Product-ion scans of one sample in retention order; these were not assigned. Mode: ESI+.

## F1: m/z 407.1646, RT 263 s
407.1682:999 389.2793:252 389.2055:146 389.1559:290 361.1640:137 343.1915:137 343.1540:196 329.1386:186 311.1278:158 301.1440:163 297.1491:152 283.1334:157 269.1187:143 255.1386:153 241.1219:169 227.1071:150 171.1168:148 157.1013:173 119.0859:170 109.0649:147 107.0856:142 93.0700:137

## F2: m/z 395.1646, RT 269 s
395.1687:999 377.1550:231 363.1450:196 349.1648:184 345.1336:203 331.1540:227 317.1387:295 299.1641:195 299.1282:259 289.1444:197 285.1125:182 271.1333:303 257.1175:276 243.1383:210 229.1224:280 215.1072:222 187.1118:244 173.0961:194 157.1013:187 135.0806:183 123.0805:211 119.0858:188

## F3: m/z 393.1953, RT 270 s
393.1928:999 375.1808:549 375.1423:317 361.1250:287 357.1699:349 343.1547:287 329.1752:393 315.1592:455 315.1229:294 297.1484:362 287.1643:277 287.1281:296 283.1336:326 269.1538:354 269.1180:295 255.1382:335 241.1226:316 227.1074:315 145.1014:305 131.0856:292 119.0856:329 93.0700:287

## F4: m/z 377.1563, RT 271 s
377.1582:999 359.1862:200 359.1490:241 341.1757:130 331.1541:186 317.1395:121 313.1796:126 313.1437:180 299.1645:121 299.1286:159 285.1489:130 281.1178:125 271.1336:170 257.1175:158 253.1221:169 215.1061:118 211.1122:159 171.1170:153 157.1013:146 145.1013:124 119.0856:157 107.0856:119

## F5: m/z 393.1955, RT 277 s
393.1915:999 375.1830:500 357.1703:367 343.1548:313 329.1750:345 315.1595:494 301.1441:374 297.1488:433 273.1478:307 269.1537:384 269.1175:299 255.1380:417 227.1074:368 173.0957:317 171.1168:339 161.0964:302 157.1015:380 133.1013:326 119.0857:361 109.0650:320 107.0857:352 105.0702:331

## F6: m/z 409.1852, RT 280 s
391.1731:901 377.1592:586 359.1492:652 345.1701:684 331.1547:959 317.1392:569 313.1437:999 299.1282:566 285.1490:773 271.1334:715 267.1383:553 243.1385:601 225.1277:648 215.1068:673 211.1126:622 171.1167:677 157.1014:740 145.1013:658 133.1011:593 119.0858:666 109.0649:636 107.0857:572

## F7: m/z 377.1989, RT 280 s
377.1964:999 359.1869:478 359.1485:410 317.1388:303 313.1801:391 313.1433:325 299.1644:337 299.1286:380 285.1484:359 271.1334:333 253.1231:291 239.1071:290 229.1221:286 225.1285:319 211.1123:363 197.0956:282 183.1168:289 173.0960:292 171.1166:298 157.1013:338 145.1012:302 119.0856:294

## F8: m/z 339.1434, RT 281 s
339.1418:999 321.1701:396 303.1591:267 289.1435:256 275.1645:284 261.1488:320 261.1126:303 243.1383:319 233.1177:265 229.1227:271 219.1016:288 215.1070:324 201.1273:268 201.0914:301 191.1069:264 187.1117:265 177.0915:253 173.0964:314 161.0961:260 159.1169:269 159.0806:291 145.1013:283

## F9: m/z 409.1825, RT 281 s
409.1844:999 391.1731:346 373.1625:235 359.1477:235 345.1700:274 331.1544:345 313.1440:353 303.1592:227 299.1279:255 285.1486:323 271.1334:323 243.1383:243 229.1224:235 225.1280:241 211.1127:253 189.0914:231 157.1010:232 135.0806:226 133.1013:248 119.0855:301 109.0647:228 105.0700:225

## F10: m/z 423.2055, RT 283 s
423.2034:999 405.1940:259 387.1793:245 359.1859:307 345.1706:315 327.1590:345 313.1434:304 285.1485:261 271.1330:277 267.1380:297 257.1539:240 215.1066:254 159.0804:240 157.1013:256 145.1012:293 121.1012:241 119.0856:328 109.0651:277 107.0857:250 105.0699:252 93.0699:249 81.0701:255

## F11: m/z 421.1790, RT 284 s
421.1841:999 403.1677:126 389.1597:110 343.1543:174 325.1432:119 311.1282:111 297.1486:127 283.1335:131 269.1536:110 199.1115:108 189.0909:115 171.1169:135 159.0803:113 145.1014:116 135.0804:126 133.1011:115 119.0857:169 109.0648:126 107.0855:136 105.0699:126 95.0856:119 93.0699:123

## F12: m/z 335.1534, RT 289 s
317.1749:999 317.1383:518 299.1645:546 289.1801:512 275.1286:496 271.1694:642 257.1534:557 257.1177:637 243.1383:623 229.1225:617 215.1069:580 201.1271:466 201.0912:462 187.1117:563 183.1166:499 173.0961:497 171.1169:556 157.1011:539 145.1013:516 133.1011:483 119.0855:569 107.0856:487

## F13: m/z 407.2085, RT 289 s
407.2080:999 389.2010:469 389.1529:521 375.1408:511 371.1865:390 361.1646:380 329.1701:396 329.1411:435 311.1643:469 297.1488:410 283.1691:418 283.1330:445 269.1175:387 255.1377:458 241.1232:425 227.1068:443 145.1012:395 119.0854:421 107.0857:484 105.0699:388 95.0856:426 93.0699:381

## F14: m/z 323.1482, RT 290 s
323.1469:999 305.1746:410 305.1382:316 291.1227:267 287.1640:285 263.1279:244 259.1696:276 245.1539:273 245.1175:386 231.1372:243 231.1017:258 217.1225:370 203.1066:341 199.1121:268 185.0959:303 171.1168:253 169.0862:531 157.1012:324 145.1012:249 119.0855:267 109.0648:395 107.0854:265

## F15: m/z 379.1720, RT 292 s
379.1739:999 361.1647:276 347.1493:224 333.1698:165 329.1383:219 315.1591:210 301.1434:248 287.1280:187 283.1328:219 273.1486:163 269.1539:164 259.1331:164 255.1380:233 241.1231:230 199.1118:200 173.0959:161 171.1168:202 159.1169:160 157.1012:187 145.1013:169 133.1011:171 107.0855:187

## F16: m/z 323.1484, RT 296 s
323.1471:999 305.1749:404 305.1386:349 287.1642:251 263.1266:239 245.1537:296 245.1174:445 231.1376:234 231.1018:383 217.1222:354 203.1064:367 199.1115:279 185.0960:273 175.1118:239 171.1166:228 169.0865:278 161.0962:248 159.1168:269 157.1012:348 133.1012:227 119.0855:291 107.0856:252

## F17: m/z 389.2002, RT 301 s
389.1953:999 371.1865:216 343.1909:179 329.1754:135 325.1800:132 311.1641:179 297.1480:136 269.1537:124 199.1120:124 173.0961:126 171.1165:128 169.1012:130 159.1169:124 157.1010:129 145.1012:126 133.1016:138 119.0853:178 109.0649:145 107.0855:131 95.0855:134 95.0493:122 93.0699:135

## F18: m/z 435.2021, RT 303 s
435.2063:999 417.1854:175 403.1762:141 357.2061:135 357.1708:144 339.1937:131 325.1438:129 311.1644:132 241.1220:127 185.1321:133 173.0964:160 159.1167:130 157.1016:134 145.1013:140 133.1015:135 123.0806:125 119.0857:176 109.0649:154 107.0854:165 105.0701:170 95.0855:180 95.0490:156

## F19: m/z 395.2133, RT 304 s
377.1974:761 363.1424:766 345.1691:798 317.1753:727 299.1638:893 285.1483:999 271.1334:714 257.1535:832 243.1379:751 229.1223:708 215.1070:803 173.0960:749 171.1166:696 157.1010:762 133.1009:929 123.0806:710 121.1013:790 119.0855:804 107.0855:812 105.0698:805 95.0855:728 93.0699:724

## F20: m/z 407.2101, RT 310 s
407.2078:999 389.1973:286 375.1410:246 357.1698:253 329.1755:274 311.1638:244 283.1693:277 255.1378:244 199.1115:240 171.1164:266 161.0964:261 157.1011:275 145.1011:304 135.0802:263 133.1013:326 119.0856:324 109.0649:247 107.0856:352 105.0699:273 95.0855:264 93.0700:256 81.0701:236

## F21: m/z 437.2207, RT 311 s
437.2225:999 341.1750:379 183.1163:329 173.1320:322 173.0958:332 171.1168:374 161.0962:328 159.1166:411 159.0809:329 157.1010:324 145.1017:394 133.1013:427 123.0802:417 121.1011:368 119.0857:407 109.0647:501 107.0856:468 105.0701:439 95.0857:476 95.0491:424 93.0700:447 81.0700:389

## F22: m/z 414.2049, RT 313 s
379.2191:379 379.1719:719 365.1595:999 347.1860:469 347.1486:688 333.1331:397 329.1751:421 319.1541:929 315.1223:408 305.1387:620 301.1798:440 301.1435:518 287.1638:410 287.1277:815 273.1484:397 269.1539:419 259.1331:543 245.1174:415 241.1226:424 227.1076:478 213.1281:383 199.1126:408

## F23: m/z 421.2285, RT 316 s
421.2253:999 403.2164:312 297.1492:251 173.0962:303 171.1168:314 161.0961:295 157.1011:268 145.1013:362 135.0803:298 133.1014:268 131.0856:276 123.0804:324 121.1015:294 119.0856:395 109.0649:374 107.0857:396 105.0699:339 95.0857:301 95.0492:298 93.0699:284 83.0493:257 81.0700:325

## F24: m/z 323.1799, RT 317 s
305.1751:999 273.1486:613 263.1642:555 263.1281:561 245.1538:900 245.1172:675 231.1379:577 231.1015:626 217.1226:751 203.1068:680 185.1325:692 185.0962:651 175.1117:613 171.1168:666 161.0962:708 159.1169:617 157.1013:776 145.1013:639 133.1013:726 121.1013:580 119.0855:791 107.0856:663

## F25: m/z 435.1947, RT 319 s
435.1987:999 173.0957:115 171.1171:139 159.1168:165 157.1012:167 145.1011:190 143.0853:102 135.0803:142 133.1008:145 131.0856:130 121.1009:141 119.0855:147 115.0577:170 109.1015:107 109.0647:117 107.0856:176 105.0697:123 101.0420:216 95.0855:160 95.0492:136 93.0699:156 81.0701:139

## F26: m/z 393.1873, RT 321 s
393.1888:999 343.1541:187 315.1591:292 297.1490:194 273.1491:208 269.1538:201 255.1384:231 213.1278:209 185.1321:200 171.1167:210 161.0962:191 159.1169:203 157.1012:217 145.1011:202 133.1011:213 121.1012:191 119.0856:254 109.0648:219 107.0855:228 105.0699:194 95.0856:229 93.0699:197

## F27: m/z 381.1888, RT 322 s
381.1871:999 303.1590:523 289.1436:488 271.1694:570 271.1334:521 243.1380:529 229.1229:513 225.1282:498 187.1117:502 161.0961:463 159.1170:533 157.1013:584 145.1012:498 135.0804:471 133.1011:596 123.0805:466 119.0856:631 109.0649:534 107.0856:659 105.0699:506 93.0699:580 81.0701:527

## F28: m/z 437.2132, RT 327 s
437.2162:999 238.9998:399 173.0961:323 171.1173:328 159.1171:371 157.1015:292 149.0961:295 145.1014:365 135.0806:374 133.1010:418 123.0806:305 121.1013:426 121.0649:285 119.0855:448 109.1013:371 109.0649:403 107.0854:488 105.0700:299 95.0856:404 95.0490:338 93.0699:348 81.0701:403

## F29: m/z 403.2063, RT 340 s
403.2098:999 385.1948:84 371.1840:104 183.1165:87 175.1117:84 173.0959:94 171.1166:90 161.0959:97 159.1170:108 157.1006:87 145.1011:100 135.0804:93 133.1012:130 121.1010:113 119.0855:138 109.1013:90 109.0649:87 107.0856:129 105.0699:101 95.0854:99 93.0699:118 81.0701:107

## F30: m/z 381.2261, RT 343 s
381.2228:999 363.2213:68 331.1909:92 299.1652:73 285.1858:68 271.1699:141 253.1598:80 161.0961:79 159.1171:73 147.1169:88 145.1010:90 133.1011:102 121.1011:93 119.0856:122 109.1011:105 109.0649:92 107.0856:124 105.0699:84 95.0855:122 95.0492:71 93.0700:95 81.0700:98

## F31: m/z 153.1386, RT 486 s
153.1386:215 140.9754:106 135.9701:170 130.0165:25 129.9790:24 118.9675:52 117.9595:312 115.9641:31 112.0179:404 111.9683:55 110.0165:32 101.0111:257 100.0143:122 98.0073:426 97.0096:30 89.0020:999 88.0043:64 79.9966:61

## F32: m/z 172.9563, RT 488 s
172.9566:61 167.9511:75 150.0142:999 149.9405:741 145.0353:34 132.0036:161 131.9299:208 122.0193:675 108.9137:31 99.0033:133 97.0076:34 90.9033:259

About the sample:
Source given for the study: environmental samples
Instrument: Q Exactive
Study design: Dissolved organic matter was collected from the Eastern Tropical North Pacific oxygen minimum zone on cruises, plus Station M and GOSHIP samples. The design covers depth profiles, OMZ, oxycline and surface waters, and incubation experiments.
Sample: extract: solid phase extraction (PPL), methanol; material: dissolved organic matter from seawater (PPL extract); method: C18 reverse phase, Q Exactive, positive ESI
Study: Lab ETNP 2017 and 2018
Accession: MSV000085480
